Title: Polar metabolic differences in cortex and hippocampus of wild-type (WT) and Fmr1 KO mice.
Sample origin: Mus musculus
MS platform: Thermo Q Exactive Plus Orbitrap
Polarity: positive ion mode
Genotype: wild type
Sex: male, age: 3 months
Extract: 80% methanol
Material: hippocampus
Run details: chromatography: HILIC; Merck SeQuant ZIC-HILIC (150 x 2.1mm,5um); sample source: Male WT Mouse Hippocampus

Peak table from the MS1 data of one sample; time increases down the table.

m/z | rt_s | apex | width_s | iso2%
127.050 | 163 | 5.5e5 | 25 | -
131.118 | 163 | 1.1e5 | 33 | -
174.022 | 163 | 9.3e4 | 26 | -
117.102 | 163 | 8.4e4 | 42 | -
118.069 | 163 | 7.1e4 | 29 | -
84.081 | 163 | 6.3e4 | 39 | -
140.071 | 163 | 5.9e4 | 29 | -
220.133 | 163 | 5.5e4 | 31 | -
413.091 | 163 | 5.2e4 | 16 | -
157.134 | 163 | 5.0e4 | 35 | -
357.213 | 163 | 4.0e4 | 15 | -
103.956 | 164 | 5.5e5 | 13 | -
86.060 | 164 | 4.8e5 | 71 | -
105.954 | 164 | 2.7e5 | 14 | -
212.091 | 164 | 2.4e5 | 39 | -
224.914 | 164 | 2.1e5 | 6 | -
226.912 | 164 | 1.9e5 | 7 | -
382.041 | 164 | 1.6e5 | 9 | -
277.199 | 164 | 9.5e4 | 46 | -
198.112 | 164 | 6.0e4 | 46 | -
146.081 | 166 | 7.9e4 | 36 | -
647.458 | 166 | 7.4e4 | 13 | -
181.072 | 166 | 5.6e4 | 20 | -
186.222 | 166 | 5.4e4 | 12 | -
324.217 | 166 | 5.3e4 | 25 | -
344.181 | 166 | 5.2e4 | 14 | -
788.541 | 166 | 5.0e4 | 12 | -
168.069 | 167 | 2.7e5 | 6 | -
312.362 | 167 | 2.2e5 | 28 | -
156.042 | 167 | 1.9e5 | 6 | -
157.170 | 167 | 1.0e5 | 22 | -
171.146 | 167 | 8.6e4 | 13 | -
110.072 | 167 | 7.8e4 | 33 | -
105.074 | 167 | 6.9e4 | 41 | -
229.170 | 167 | 6.8e4 | 12 | -
120.089 | 167 | 6.4e4 | 38 | -
223.108 | 167 | 5.5e4 | 28 | -
123.011 | 168 | 2.5e5 | 6 | -
409.271 | 168 | 1.5e5 | 4 | -
128.071 | 168 | 1.1e5 | 48 | -
210.196 | 168 | 1.0e5 | 42 | -
210.112 | 168 | 6.2e4 | 44 | -
123.092 | 168 | 6.1e4 | 17 | -
297.242 | 168 | 5.6e4 | 39 | -
206.067 | 168 | 4.8e4 | 14 | -
150.058 | 170 | 8.4e4 | 35 | -
233.149 | 170 | 7.5e4 | 30 | -
147.065 | 171 | 7.0e4 | 45 | -
235.119 | 173 | 6.9e4 | 13 | -
79.042 | 174 | 2.3e5 | 12 | -
373.321 | 174 | 7.5e4 | 19 | -
194.084 | 176 | 7.2e5 | 7 | -
284.294 | 176 | 4.0e5 | 6 | -
98.072 | 176 | 4.0e5 | 7 | -
159.113 | 176 | 3.9e5 | 7 | -
195.123 | 176 | 3.8e5 | 9 | -
79.022 | 176 | 3.7e5 | 16 | -
182.190 | 176 | 2.6e5 | 11 | -
102.128 | 176 | 2.3e5 | 14 | -
154.050 | 176 | 1.7e5 | 20 | -
167.093 | 176 | 1.7e5 | 13 | -
341.397 | 176 | 9.7e4 | 27 | -
97.076 | 177 | 7.5e5 | 6 | -
119.060 | 177 | 6.8e5 | 20 | -
123.046 | 177 | 6.6e5 | 6 | -
548.539 | 177 | 6.0e5 | 6 | -
278.038 | 177 | 5.8e5 | 4 | -
94.065 | 177 | 5.0e5 | 4 | -
250.050 | 177 | 4.7e5 | 9 | -
102.092 | 177 | 4.6e5 | 7 | -
435.166 | 177 | 4.5e5 | 4 | -
444.404 | 177 | 4.4e5 | 6 | -
141.138 | 177 | 4.3e5 | 9 | -
87.092 | 177 | 4.2e5 | 9 | -
228.232 | 177 | 4.2e5 | 7 | -
120.102 | 177 | 3.1e5 | 10 | -
368.425 | 177 | 2.9e5 | 95 | -
108.081 | 177 | 2.2e5 | 9 | -
110.060 | 177 | 2.0e5 | 6 | -
89.071 | 177 | 1.8e5 | 10 | -
150.055 | 177 | 1.7e5 | 10 | -
72.045 | 177 | 1.6e5 | 7 | -
213.159 | 177 | 1.4e5 | 23 | -
107.070 | 177 | 1.2e5 | 16 | -
326.377 | 177 | 1.1e5 | 11 | -
76.076 | 177 | 9.7e4 | 14 | -
112.076 | 177 | 8.9e4 | 49 | -
270.315 | 178 | 1.5e5 | 16 | -
192.138 | 178 | 1.4e5 | 68 | -
204.069 | 178 | 1.1e5 | 45 | -
123.011 | 180 | 5.4e5 | 22 | -
78.034 | 180 | 3.8e5 | 19 | -
130.086 | 180 | 3.3e5 | 39 | -
125.071 | 180 | 1.7e5 | 71 | -
259.165 | 180 | 1.5e5 | 24 | -
123.065 | 181 | 7.1e5 | 13 | -
123.099 | 181 | 4.9e5 | 16 | -
164.082 | 181 | 1.5e5 | 23 | -
117.102 | 181 | 1.1e5 | 43 | -
178.126 | 183 | 1.3e5 | 11 | -
136.039 | 184 | 6.1e5 | 26 | -
79.042 | 184 | 3.5e5 | 10 | -
271.143 | 184 | 1.9e5 | 36 | -
120.081 | 184 | 1.0e5 | 25 | -
106.029 | 184 | 8.7e4 | 20 | -
92.037 | 186 | 6.4e5 | 269 | -
105.045 | 186 | 2.0e5 | 23 | -
178.118 | 186 | 9.2e4 | 35 | -
96.081 | 187 | 2.1e5 | 64 | -
123.068 | 189 | 6.8e5 | 11 | -
167.093 | 189 | 1.9e5 | 12 | -
326.207 | 189 | 7.2e4 | 41 | -
170.092 | 190 | 3.6e5 | 22 | -
549.543 | 190 | 1.6e5 | 16 | -
121.029 | 190 | 9.8e4 | 53 | -
732.607 | 193 | 7.8e4 | 29 | -
97.040 | 193 | 4.7e4 | 9 | -
144.065 | 194 | 2.7e5 | 72 | -
148.097 | 194 | 1.3e5 | 27 | -
188.092 | 194 | 1.2e5 | 27 | -
326.378 | 194 | 5.2e4 | 10 | -
174.112 | 194 | 4.7e4 | 6 | -
166.123 | 194 | 3.9e4 | 20 | -
161.092 | 196 | 1.8e5 | 33 | -
203.139 | 196 | 1.5e5 | 26 | -
204.123 | 196 | 1.1e5 | 48 | -
120.066 | 196 | 8.2e4 | 19 | -
734.568 | 196 | 7.7e4 | 36 | -
237.196 | 196 | 7.0e4 | 20 | -
115.095 | 196 | 6.9e4 | 101 | -
210.112 | 196 | 5.7e4 | 46 | -
134.117 | 196 | 5.2e4 | 12 | -
760.583 | 196 | 5.0e4 | 29 | -
339.141 | 196 | 4.6e4 | 19 | -
119.086 | 197 | 4.3e5 | 9 | -
247.173 | 197 | 2.2e5 | 59 | -
128.071 | 197 | 1.2e5 | 103 | -
212.105 | 197 | 9.7e4 | 32 | -
156.138 | 197 | 6.9e4 | 7 | -
286.237 | 197 | 6.2e4 | 36 | -
156.077 | 197 | 5.6e4 | 20 | -
153.091 | 197 | 4.8e4 | 26 | -
198.128 | 199 | 7.1e5 | 7 | -
200.143 | 199 | 6.1e5 | 9 | -
131.064 | 199 | 5.9e5 | 9 | -
224.914 | 199 | 5.4e5 | 7 | -
183.095 | 199 | 5.2e5 | 7 | -
236.027 | 199 | 4.5e5 | 9 | -
183.185 | 199 | 4.5e5 | 6 | -
200.184 | 199 | 4.4e5 | 6 | -
444.404 | 199 | 4.2e5 | 10 | -
284.294 | 199 | 4.1e5 | 6 | -
115.087 | 199 | 4.0e5 | 6 | -
127.123 | 199 | 3.7e5 | 9 | -
226.912 | 199 | 3.6e5 | 7 | -
143.118 | 199 | 3.0e5 | 6 | -
129.048 | 199 | 2.8e5 | 9 | -
340.393 | 199 | 2.7e5 | 108 | -
205.064 | 199 | 2.7e5 | 26 | -
133.076 | 199 | 2.4e5 | 12 | -
125.107 | 199 | 2.3e5 | 6 | -
121.966 | 199 | 2.2e5 | 9 | -
128.143 | 199 | 2.1e5 | 13 | -
99.092 | 199 | 2.1e5 | 6 | -
169.133 | 199 | 2.1e5 | 6 | -
137.107 | 199 | 2.0e5 | 6 | -
168.065 | 199 | 1.9e5 | 6 | -
188.107 | 199 | 1.9e5 | 10 | -
110.072 | 199 | 1.7e5 | 30 | -
528.513 | 199 | 1.7e5 | 20 | -
262.253 | 199 | 1.7e5 | 17 | -
202.122 | 199 | 1.7e5 | 13 | -
134.060 | 199 | 1.7e5 | 9 | -
101.108 | 199 | 1.6e5 | 13 | -
393.297 | 199 | 1.5e5 | 17 | -
449.348 | 199 | 1.5e5 | 13 | -
232.040 | 199 | 1.4e5 | 13 | -
213.138 | 199 | 1.3e5 | 20 | -
122.097 | 199 | 1.3e5 | 7 | -
129.139 | 199 | 1.2e5 | 9 | -
265.272 | 199 | 1.2e5 | 17 | -
136.112 | 199 | 1.2e5 | 9 | -
140.082 | 199 | 1.1e5 | 20 | -
142.123 | 199 | 1.1e5 | 59 | -
109.076 | 199 | 1.1e5 | 26 | -
126.091 | 199 | 1.0e5 | 59 | -
186.076 | 199 | 1.0e5 | 13 | -
85.011 | 199 | 8.9e4 | 14 | -
240.232 | 199 | 8.7e4 | 42 | -
151.087 | 199 | 8.4e4 | 20 | -
136.086 | 199 | 8.1e4 | 22 | -
122.071 | 199 | 8.1e4 | 56 | -
152.107 | 199 | 7.7e4 | 36 | -
138.091 | 199 | 7.4e4 | 30 | -
147.055 | 199 | 7.4e4 | 12 | -
229.235 | 199 | 7.2e4 | 17 | -
152.057 | 199 | 6.2e4 | 14 | -
139.086 | 199 | 6.1e4 | 7 | -
164.107 | 199 | 5.5e4 | 13 | -
148.043 | 200 | 6.6e5 | 16 | -
147.076 | 200 | 2.1e5 | 33 | -
663.452 | 200 | 1.1e5 | 88 | -
154.086 | 200 | 9.1e4 | 25 | -
117.074 | 200 | 6.2e4 | 16 | -
285.200 | 200 | 5.8e4 | 38 | -
566.550 | 200 | 5.7e4 | 45 | -
102.038 | 200 | 5.5e4 | 14 | -
107.086 | 200 | 4.3e4 | 14 | -
252.109 | 202 | 1.1e5 | 30 | -
338.341 | 202 | 8.1e4 | 52 | -
115.050 | 202 | 6.2e4 | 17 | -
941.973 | 202 | 5.5e4 | 36 | -
223.108 | 202 | 5.1e4 | 19 | -
216.123 | 202 | 3.7e4 | 26 | -
235.137 | 202 | 3.5e4 | 13 | -
169.086 | 202 | 3.4e4 | 10 | -
168.069 | 203 | 4.5e5 | 10 | -
285.334 | 203 | 2.3e5 | 69 | -
84.045 | 203 | 1.2e5 | 59 | -
731.604 | 203 | 9.3e4 | 41 | -
83.050 | 203 | 6.6e4 | 42 | -
167.074 | 203 | 5.6e4 | 26 | -
118.091 | 203 | 4.5e4 | 7 | -
306.111 | 204 | 6.0e4 | 20 | -
99.044 | 204 | 5.8e4 | 36 | -
183.101 | 204 | 4.8e4 | 39 | -
485.289 | 204 | 4.8e4 | 28 | -
133.061 | 204 | 4.0e4 | 26 | -
312.326 | 204 | 3.6e4 | 7 | -
149.096 | 204 | 3.2e4 | 12 | -
155.047 | 206 | 6.5e5 | 206 | -
86.060 | 206 | 4.4e5 | 79 | -
176.037 | 206 | 1.9e5 | 26 | -
212.087 | 206 | 8.9e4 | 38 | -
316.284 | 206 | 8.1e4 | 38 | -
383.217 | 206 | 7.5e4 | 51 | -
105.074 | 206 | 6.8e4 | 36 | -
85.051 | 206 | 4.3e4 | 20 | -
234.077 | 207 | 5.5e5 | 42 | -
233.150 | 207 | 1.0e5 | 28 | -
102.055 | 207 | 9.8e4 | 48 | -
195.088 | 207 | 4.9e4 | 30 | -
178.114 | 207 | 4.6e4 | 10 | -
130.050 | 209 | 9.0e4 | 36 | -
708.510 | 209 | 5.3e4 | 29 | -
454.155 | 209 | 4.4e4 | 22 | -
134.081 | 210 | 3.7e5 | 17 | -
294.144 | 210 | 1.4e5 | 46 | -
159.157 | 210 | 7.7e4 | 69 | -
251.200 | 210 | 5.1e4 | 35 | -
212.081 | 210 | 4.3e4 | 22 | -
389.345 | 210 | 3.3e4 | 25 | -
264.268 | 212 | 5.4e5 | 6 | -
278.038 | 212 | 5.2e5 | 6 | -
119.086 | 212 | 4.7e5 | 15 | -
284.295 | 212 | 3.1e5 | 6 | -
423.130 | 212 | 3.0e5 | 6 | -
290.074 | 212 | 2.8e5 | 6 | -
234.133 | 212 | 2.6e5 | 62 | -
280.036 | 212 | 2.5e5 | 13 | -
411.094 | 212 | 2.2e5 | 13 | -
236.027 | 212 | 1.8e5 | 13 | -
393.297 | 212 | 1.5e5 | 10 | -
256.263 | 212 | 1.1e5 | 23 | -
369.151 | 212 | 1.0e5 | 38 | -
87.056 | 212 | 8.5e4 | 23 | -
204.087 | 212 | 7.1e4 | 51 | -
176.020 | 212 | 6.4e4 | 7 | -
186.185 | 212 | 5.6e4 | 12 | -
208.133 | 212 | 5.0e4 | 26 | -
123.117 | 212 | 4.8e4 | 12 | -
165.102 | 212 | 4.6e4 | 9 | -
253.216 | 212 | 4.6e4 | 23 | -
242.284 | 212 | 4.5e4 | 9 | -
286.176 | 212 | 4.4e4 | 32 | -
358.233 | 212 | 4.2e4 | 23 | -
251.070 | 212 | 3.6e4 | 12 | -
106.087 | 213 | 2.7e5 | 28 | -
154.123 | 215 | 9.4e4 | 42 | -
297.242 | 215 | 4.6e4 | 38 | -
226.180 | 215 | 4.5e4 | 23 | -
119.086 | 216 | 5.1e5 | 7 | -
276.195 | 216 | 4.2e5 | 136 | -
212.084 | 216 | 1.1e5 | 39 | -
120.056 | 216 | 6.7e4 | 20 | -
276.126 | 216 | 6.5e4 | 46 | -
210.028 | 216 | 5.1e4 | 29 | -
150.091 | 216 | 4.7e4 | 13 | -
116.053 | 216 | 3.4e4 | 6 | -
502.316 | 216 | 3.2e4 | 19 | -
103.956 | 217 | 6.2e5 | 6 | -
105.954 | 217 | 3.4e5 | 7 | -
191.164 | 217 | 6.8e4 | 39 | -
154.061 | 219 | 9.9e4 | 36 | -
273.045 | 219 | 4.6e4 | 9 | -
290.269 | 219 | 4.4e4 | 19 | -
95.050 | 219 | 3.9e4 | 23 | -
261.145 | 219 | 3.8e4 | 13 | -
256.300 | 220 | 1.8e5 | 64 | -
212.103 | 220 | 8.9e4 | 32 | -
339.264 | 220 | 6.8e4 | 41 | -
217.107 | 220 | 5.8e4 | 36 | -
343.295 | 220 | 4.2e4 | 10 | -
169.086 | 220 | 3.9e4 | 23 | -
272.185 | 220 | 3.6e4 | 12 | -
93.041 | 220 | 3.3e4 | 16 | -
137.025 | 220 | 3.0e4 | 14 | -
113.035 | 222 | 2.7e5 | 29 | -
81.034 | 222 | 6.2e4 | 20 | -
228.196 | 222 | 4.7e4 | 25 | -
156.050 | 222 | 4.5e4 | 12 | -
423.130 | 223 | 2.3e5 | 4 | -
142.086 | 223 | 1.7e5 | 51 | -
121.040 | 223 | 1.7e5 | 32 | -
139.050 | 223 | 1.3e5 | 38 | -
377.145 | 223 | 1.1e5 | 32 | -
240.102 | 225 | 1.8e5 | 29 | -
272.078 | 225 | 1.7e5 | 35 | -
118.082 | 225 | 5.6e4 | 36 | -
166.097 | 225 | 4.7e4 | 30 | -
120.089 | 225 | 4.7e4 | 51 | -
223.096 | 225 | 3.8e4 | 16 | -
117.055 | 225 | 2.9e4 | 14 | -
158.082 | 226 | 6.3e4 | 10 | -
355.136 | 226 | 4.4e4 | 17 | -
118.069 | 226 | 3.2e4 | 9 | -
146.081 | 228 | 8.0e4 | 16 | -
227.102 | 228 | 7.2e4 | 32 | -
215.094 | 228 | 6.4e4 | 48 | -
234.185 | 228 | 6.4e4 | 33 | -
81.070 | 228 | 5.7e4 | 36 | -
357.213 | 228 | 4.8e4 | 10 | -
151.061 | 229 | 2.4e5 | 38 | -
107.071 | 229 | 9.1e4 | 56 | -
273.070 | 229 | 8.3e4 | 40 | -
249.184 | 229 | 4.9e4 | 14 | -
183.186 | 230 | 5.7e5 | 6 | -
119.090 | 230 | 4.4e5 | 132 | -
230.248 | 230 | 4.0e5 | 58 | -
268.056 | 230 | 1.5e5 | 9 | -
314.268 | 230 | 6.2e4 | 33 | -
82.066 | 230 | 4.9e4 | 29 | -
172.112 | 232 | 7.4e5 | 6 | -
150.055 | 232 | 7.2e5 | 20 | -
548.540 | 232 | 6.9e5 | 6 | -
284.294 | 232 | 6.1e5 | 12 | -
168.065 | 232 | 5.2e5 | 26 | -
278.038 | 232 | 4.9e5 | 12 | -
105.954 | 232 | 4.8e5 | 14 | -
115.087 | 232 | 3.6e5 | 6 | -
137.107 | 232 | 2.6e5 | 9 | -
198.128 | 232 | 2.5e5 | 10 | -
200.143 | 232 | 2.3e5 | 7 | -
129.048 | 232 | 2.3e5 | 9 | -
133.076 | 232 | 2.1e5 | 7 | -
156.042 | 232 | 2.1e5 | 7 | -
169.133 | 232 | 2.0e5 | 7 | -
85.076 | 232 | 1.9e5 | 7 | -
182.190 | 232 | 1.7e5 | 9 | -
153.139 | 232 | 1.6e5 | 12 | -
150.027 | 232 | 1.4e5 | 117 | -
176.020 | 232 | 1.3e5 | 9 | -
173.074 | 232 | 1.2e5 | 17 | -
129.139 | 232 | 1.2e5 | 7 | -
161.096 | 232 | 9.7e4 | 134 | -
113.071 | 232 | 8.9e4 | 46 | -
146.009 | 232 | 8.3e4 | 20 | -
140.011 | 232 | 8.0e4 | 113 | -
186.185 | 232 | 7.2e4 | 20 | -
180.138 | 232 | 7.0e4 | 33 | -
149.060 | 232 | 6.8e4 | 52 | -
306.111 | 232 | 5.4e4 | 12 | -
167.154 | 232 | 5.1e4 | 16 | -
201.123 | 232 | 4.2e4 | 16 | -
150.112 | 233 | 6.6e5 | 22 | -
268.149 | 233 | 2.2e5 | 9 | -
124.039 | 233 | 8.6e4 | 33 | -
241.179 | 233 | 6.3e4 | 55 | -
312.130 | 235 | 1.6e5 | 38 | -
171.185 | 235 | 4.7e4 | 14 | -
180.088 | 236 | 1.2e5 | 36 | -
180.067 | 236 | 5.3e4 | 33 | -
150.112 | 238 | 6.9e5 | 6 | -
119.086 | 238 | 4.1e5 | 7 | -
371.081 | 238 | 2.3e5 | 43 | -
112.112 | 238 | 2.0e5 | 6 | -
118.123 | 238 | 1.8e5 | 40 | -
130.123 | 238 | 1.2e5 | 20 | -
91.029 | 238 | 1.1e5 | 95 | -
128.107 | 238 | 9.6e4 | 53 | -
173.081 | 238 | 8.5e4 | 23 | -
948.326 | 238 | 7.9e4 | 14 | -
326.279 | 238 | 7.8e4 | 26 | -
269.122 | 239 | 1.3e5 | 12 | -
217.106 | 239 | 6.3e4 | 9 | -
199.169 | 239 | 5.9e4 | 49 | -
120.066 | 239 | 5.6e4 | 10 | -
268.146 | 242 | 1.8e5 | 10 | -
219.174 | 242 | 6.9e4 | 52 | -
268.123 | 243 | 5.7e5 | 30 | -
